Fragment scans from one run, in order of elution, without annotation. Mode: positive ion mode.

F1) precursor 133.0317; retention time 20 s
(69.071; 13)
(70.066; 4)
(86.097; 100)
(87.028; 5)
(87.105; 6)
(91.055; 45)
(107.051; 23)
(110.036; 7)
(119.036; 13)

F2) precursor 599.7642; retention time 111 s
(84.046; 5)
(129.103; 6)
(136.075; 100)
(137.077; 6)
(147.113; 10)
(173.053; 11)
(175.072; 13)
(200.102; 7)
(203.064; 15)
(223.103; 12)
(234.143; 7)
(235.144; 8)
(245.074; 6)
(265.118; 8)
(293.113; 13)
(302.103; 8)
(344.189; 6)
(345.175; 11)
(348.120; 12)
(349.123; 5)
(362.192; 8)
(366.134; 9)
(373.139; 12)
(501.185; 5)
(562.285; 7)

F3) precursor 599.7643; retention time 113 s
(119.050; 3)
(129.102; 3)
(136.075; 100)
(137.077; 6)
(173.057; 4)
(175.072; 5)
(203.067; 8)
(223.105; 5)
(234.142; 10)
(245.074; 8)
(265.118; 5)
(293.113; 7)
(302.097; 11)
(303.099; 5)
(311.136; 4)
(344.192; 5)
(345.177; 6)
(348.120; 25)
(362.203; 9)
(366.129; 7)
(373.138; 6)
(374.144; 4)
(433.245; 4)
(570.216; 3)

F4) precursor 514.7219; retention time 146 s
(70.067; 13)
(104.054; 6)
(110.071; 39)
(136.077; 5)
(173.127; 5)
(181.106; 6)
(183.113; 12)
(187.107; 100)
(188.110; 9)
(201.123; 20)
(204.134; 9)
(221.103; 8)
(229.117; 8)
(239.116; 6)
(249.098; 13)
(253.093; 29)
(267.109; 20)
(326.148; 4)
(336.130; 6)
(354.138; 8)
(364.128; 9)
(382.136; 16)
(449.218; 8)
(465.172; 7)
(467.227; 5)
(477.210; 12)
(483.181; 4)
(495.219; 4)

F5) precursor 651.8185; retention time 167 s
(86.099; 22)
(120.082; 25)
(169.095; 36)
(174.086; 24)
(175.120; 39)
(186.125; 42)
(197.094; 30)
(202.084; 50)
(203.066; 40)
(214.120; 100)
(215.120; 20)
(232.142; 39)
(244.089; 32)
(245.078; 22)
(249.126; 34)
(258.110; 24)
(277.121; 23)
(284.125; 23)
(301.144; 21)
(315.128; 38)
(317.112; 31)
(332.108; 50)
(399.150; 23)
(416.263; 38)
(446.153; 31)
(528.184; 20)
(545.222; 24)
(602.321; 53)

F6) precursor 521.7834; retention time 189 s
(119.049; 7)
(120.066; 7)
(124.087; 35)
(136.076; 100)
(137.079; 9)
(147.044; 9)
(183.150; 9)
(209.103; 13)
(232.137; 12)
(246.135; 35)
(275.147; 9)
(281.126; 15)
(317.190; 25)
(317.692; 11)
(322.188; 8)
(331.188; 10)
(338.147; 12)
(356.177; 7)
(366.141; 6)
(394.210; 7)
(398.723; 12)
(399.225; 6)
(423.235; 7)
(440.252; 6)
(451.231; 14)
(463.266; 7)
(479.227; 11)
(491.262; 7)

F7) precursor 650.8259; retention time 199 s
(120.082; 50)
(136.076; 12)
(145.098; 16)
(173.093; 16)
(187.108; 45)
(191.104; 30)
(201.124; 96)
(215.103; 100)
(216.104; 15)
(219.150; 18)
(221.128; 25)
(229.120; 27)
(233.165; 22)
(244.093; 12)
(247.145; 16)
(249.123; 31)
(261.160; 18)
(286.179; 16)
(312.156; 15)
(314.172; 88)
(320.162; 19)
(329.146; 14)
(338.170; 24)
(390.204; 16)
(433.244; 15)
(458.189; 15)
(461.240; 26)
(541.347; 34)

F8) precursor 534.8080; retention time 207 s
(70.067; 15)
(86.098; 62)
(127.087; 9)
(143.118; 16)
(155.082; 16)
(158.093; 7)
(171.113; 35)
(175.119; 52)
(198.124; 7)
(243.135; 7)
(269.125; 13)
(270.109; 100)
(271.112; 13)
(272.124; 21)
(287.136; 18)
(304.162; 16)
(341.183; 41)
(342.186; 9)
(369.178; 42)
(370.182; 8)
(393.213; 93)
(393.714; 41)
(394.216; 10)
(400.221; 9)
(417.247; 20)
(482.264; 7)
(516.316; 57)
(517.319; 16)

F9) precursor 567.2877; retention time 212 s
(102.055; 3)
(110.072; 8)
(119.049; 4)
(136.076; 100)
(137.080; 10)
(166.061; 7)
(193.097; 7)
(207.124; 10)
(209.104; 6)
(221.093; 9)
(235.119; 31)
(236.122; 4)
(265.120; 24)
(266.121; 4)
(292.130; 7)
(293.114; 10)
(306.158; 6)
(340.199; 12)
(350.137; 7)
(350.184; 4)
(419.243; 3)
(437.252; 21)
(438.257; 5)

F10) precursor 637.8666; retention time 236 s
(86.097; 17)
(136.076; 16)
(171.149; 13)
(175.119; 12)
(185.165; 6)
(199.144; 12)
(199.180; 69)
(200.183; 9)
(213.159; 9)
(227.175; 100)
(228.178; 13)
(235.143; 5)
(256.143; 10)
(263.139; 6)
(284.139; 10)
(286.151; 6)
(312.229; 5)
(326.243; 38)
(327.247; 8)
(344.182; 13)
(344.684; 5)
(362.207; 5)
(385.188; 5)
(387.199; 7)
(404.224; 6)
(425.311; 6)
(425.714; 8)
(590.305; 8)

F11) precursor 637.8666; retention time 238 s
(86.097; 19)
(136.076; 19)
(159.091; 5)
(171.149; 14)
(175.119; 11)
(185.165; 7)
(199.145; 11)
(199.180; 71)
(200.184; 10)
(213.159; 9)
(227.175; 100)
(228.178; 13)
(230.113; 5)
(235.144; 6)
(256.145; 8)
(263.139; 5)
(284.140; 11)
(286.151; 5)
(326.244; 28)
(327.247; 6)
(344.183; 11)
(344.684; 5)
(385.188; 7)
(387.198; 9)
(404.224; 7)
(425.313; 5)
(425.715; 6)
(590.307; 7)

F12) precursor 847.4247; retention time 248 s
(120.081; 73)
(201.126; 7)
(219.148; 100)
(220.150; 12)
(235.106; 8)
(247.144; 89)
(248.147; 20)
(263.102; 13)
(267.148; 9)
(295.143; 7)
(331.213; 10)
(376.189; 8)
(394.212; 10)
(410.171; 36)
(411.173; 11)
(509.242; 51)
(510.241; 15)
(523.257; 11)
(541.345; 39)
(542.348; 14)
(594.329; 11)
(622.323; 15)
(670.390; 28)
(671.391; 8)
(723.371; 7)
(724.360; 7)
(785.408; 13)
(847.428; 26)

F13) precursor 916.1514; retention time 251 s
(120.081; 24)
(173.128; 39)
(201.122; 38)
(235.106; 11)
(266.189; 8)
(294.180; 27)
(343.234; 14)
(348.194; 24)
(375.151; 8)
(435.223; 10)
(504.244; 8)
(557.271; 9)
(575.283; 10)
(593.299; 7)
(665.360; 9)
(665.400; 10)
(665.868; 7)
(722.331; 9)
(744.426; 24)
(744.932; 15)
(745.436; 9)
(842.495; 9)
(849.452; 8)
(891.015; 84)
(891.516; 100)
(892.022; 48)
(892.521; 22)
(916.150; 25)

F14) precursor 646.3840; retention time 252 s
(70.067; 6)
(86.097; 12)
(110.071; 4)
(120.081; 7)
(141.100; 4)
(143.119; 5)
(155.083; 6)
(159.092; 4)
(199.180; 22)
(215.139; 100)
(216.142; 11)
(227.175; 24)
(230.078; 4)
(235.109; 6)
(240.171; 6)
(268.166; 6)
(286.174; 9)
(301.113; 6)
(382.208; 12)
(400.185; 4)
(451.235; 4)
(479.222; 4)
(497.236; 13)
(498.238; 4)
(540.277; 6)
(551.253; 5)
(568.270; 8)
(639.346; 4)

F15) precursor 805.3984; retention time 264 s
(120.081; 100)
(121.083; 9)
(175.119; 11)
(187.108; 80)
(188.110; 8)
(215.103; 81)
(216.105; 11)
(233.164; 26)
(261.161; 17)
(262.154; 14)
(288.133; 7)
(317.151; 13)
(318.182; 6)
(362.171; 89)
(363.173; 19)
(401.216; 6)
(419.229; 8)
(425.214; 17)
(462.268; 17)
(475.254; 12)
(532.273; 7)
(554.258; 18)
(555.259; 6)
(616.314; 6)
(698.352; 6)
(698.851; 10)
(717.322; 26)
(718.324; 15)

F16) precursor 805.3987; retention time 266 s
(120.081; 100)
(121.084; 7)
(175.118; 11)
(187.108; 83)
(188.110; 7)
(215.102; 96)
(216.106; 11)
(233.164; 33)
(261.159; 23)
(262.154; 8)
(288.135; 10)
(317.150; 12)
(318.184; 8)
(362.171; 87)
(363.176; 17)
(401.219; 7)
(408.189; 7)
(419.229; 9)
(425.214; 15)
(475.255; 13)
(532.278; 6)
(538.304; 8)
(554.257; 16)
(698.349; 9)
(698.850; 7)
(717.320; 30)
(718.323; 12)
(796.893; 6)

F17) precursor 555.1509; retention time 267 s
(86.098; 6)
(107.049; 15)
(110.069; 6)
(120.083; 5)
(147.044; 3)
(153.019; 5)
(159.092; 4)
(165.018; 64)
(166.023; 4)
(183.027; 11)
(199.178; 4)
(215.141; 4)
(227.176; 3)
(259.060; 11)
(273.075; 96)
(274.081; 21)
(285.075; 100)
(286.078; 19)
(287.078; 3)
(379.114; 7)

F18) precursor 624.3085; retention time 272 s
(477.989; 4)
(540.005; 11)
(558.016; 4)
(622.028; 100)

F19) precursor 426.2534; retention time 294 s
(143.087; 5)
(145.100; 11)
(147.115; 6)
(157.100; 7)
(159.116; 6)
(197.133; 11)
(199.148; 9)
(209.131; 7)
(213.165; 6)
(225.164; 10)
(227.142; 8)
(235.147; 12)
(243.139; 10)
(245.152; 16)
(253.158; 10)
(271.168; 17)
(297.184; 9)
(307.242; 10)
(311.200; 8)
(317.224; 15)
(335.236; 48)
(336.243; 11)
(353.248; 100)
(354.250; 24)
(371.255; 27)
(372.265; 8)
(389.266; 7)
(409.206; 8)

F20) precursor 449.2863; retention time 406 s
(337.270; 6)
(383.161; 5)
(401.164; 21)
(402.171; 6)
(403.162; 5)
(419.177; 32)
(420.182; 6)
(437.195; 9)
(449.290; 100)

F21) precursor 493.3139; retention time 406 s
(155.009; 11)
(256.265; 6)
(419.179; 8)
(493.317; 100)

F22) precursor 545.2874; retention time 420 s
(120.964; 12)
(136.932; 6)
(154.943; 6)
(189.989; 5)
(195.004; 16)
(207.997; 29)
(210.967; 6)
(228.977; 7)
(341.306; 95)
(342.307; 9)
(381.291; 11)
(443.256; 27)
(461.265; 100)
(462.266; 15)
(477.229; 37)
(495.234; 14)

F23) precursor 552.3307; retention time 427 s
(81.071; 5)
(83.088; 4)
(98.984; 4)
(125.100; 3)
(135.115; 4)
(155.010; 12)
(173.022; 13)
(260.051; 3)
(275.271; 5)
(293.285; 9)
(294.286; 5)
(357.232; 3)
(367.321; 100)
(368.323; 26)
(380.318; 10)
(381.319; 4)
(447.282; 4)
(463.212; 4)
(467.213; 3)
(550.627; 3)

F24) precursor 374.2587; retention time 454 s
(81.071; 3)
(93.021; 6)
(93.073; 4)
(95.086; 9)
(105.070; 3)
(107.083; 3)
(109.101; 4)
(112.029; 14)
(112.991; 4)
(121.035; 4)
(121.101; 3)
(123.115; 3)
(131.001; 40)
(133.102; 6)
(134.995; 5)
(135.115; 4)
(149.012; 45)
(151.112; 3)
(167.023; 8)
(197.120; 8)
(223.051; 10)
(263.237; 8)
(319.196; 26)
(320.197; 6)
(337.205; 100)
(337.270; 3)
(338.210; 15)
(355.216; 17)

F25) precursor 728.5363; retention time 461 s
(206.121; 5)
(337.202; 8)
(374.257; 11)
(374.306; 8)
(377.265; 100)
(378.269; 14)
(393.233; 5)

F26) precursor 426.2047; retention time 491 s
(309.183; 4)
(325.217; 100)
(326.218; 20)
(327.219; 4)
(336.098; 3)
(338.097; 16)
(339.099; 7)
(340.097; 5)
(342.038; 4)
(408.201; 3)

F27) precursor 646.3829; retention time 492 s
(161.060; 21)
(175.112; 7)
(177.091; 5)
(205.086; 4)
(217.122; 100)
(218.125; 15)
(261.148; 51)
(262.152; 9)
(325.216; 92)
(326.220; 21)
(367.227; 6)
(391.227; 3)

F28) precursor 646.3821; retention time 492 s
(161.060; 21)
(175.111; 8)
(177.091; 5)
(205.086; 3)
(217.122; 100)
(218.126; 14)
(261.148; 54)
(262.152; 9)
(325.216; 96)
(326.220; 22)
(367.227; 6)
(391.227; 3)

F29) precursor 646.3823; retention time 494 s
(161.060; 22)
(162.063; 4)
(175.111; 9)
(177.090; 6)
(205.086; 4)
(217.123; 96)
(218.125; 17)
(261.149; 60)
(262.152; 6)
(325.217; 100)
(326.219; 27)
(367.229; 8)
(391.230; 3)

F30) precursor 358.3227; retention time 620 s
(161.097; 7)
(203.141; 25)
(205.160; 6)
(217.160; 12)
(219.174; 100)
(220.175; 19)
(245.186; 5)
(273.221; 16)
(274.223; 5)
(343.302; 14)
(344.307; 6)

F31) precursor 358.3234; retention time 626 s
(133.974; 3)
(161.093; 5)
(163.111; 4)
(203.144; 16)
(205.160; 9)
(217.162; 5)
(219.174; 100)
(220.178; 12)
(273.219; 14)
(301.250; 4)
(343.301; 20)

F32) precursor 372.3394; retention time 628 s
(217.160; 17)
(219.177; 4)
(232.183; 5)
(233.189; 100)
(234.196; 14)
(235.198; 3)

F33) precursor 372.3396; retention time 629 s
(173.131; 4)
(175.112; 4)
(177.128; 6)
(217.158; 30)
(233.190; 100)
(234.191; 15)

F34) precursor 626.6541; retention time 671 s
(190.902; 14)
(415.980; 3)
(477.988; 6)
(478.991; 5)
(540.017; 6)
(541.006; 12)
(542.012; 7)
(559.017; 5)
(622.040; 4)
(623.032; 100)
(624.034; 55)
(625.037; 4)

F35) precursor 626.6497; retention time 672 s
(190.903; 12)
(245.933; 5)
(414.985; 5)
(456.990; 4)
(478.990; 8)
(541.012; 18)
(542.012; 7)
(559.023; 6)
(560.027; 4)
(623.031; 100)
(624.031; 65)
(625.034; 15)

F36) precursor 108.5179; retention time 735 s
(57.938; 100)
(72.938; 15)
(73.931; 7)
(74.939; 7)
(84.947; 11)
(87.004; 7)
(88.005; 62)
(91.941; 7)
(92.948; 15)
(97.011; 82)
(99.948; 30)
(101.948; 50)
(102.954; 27)
(106.015; 21)

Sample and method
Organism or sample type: Mus musculus
Instrument: impact
Preparation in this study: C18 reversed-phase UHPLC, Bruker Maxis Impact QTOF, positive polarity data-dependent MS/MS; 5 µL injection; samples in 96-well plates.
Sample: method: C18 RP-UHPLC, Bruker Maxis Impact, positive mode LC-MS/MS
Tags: GNPS, Metabolomics, mus musculus
MassIVE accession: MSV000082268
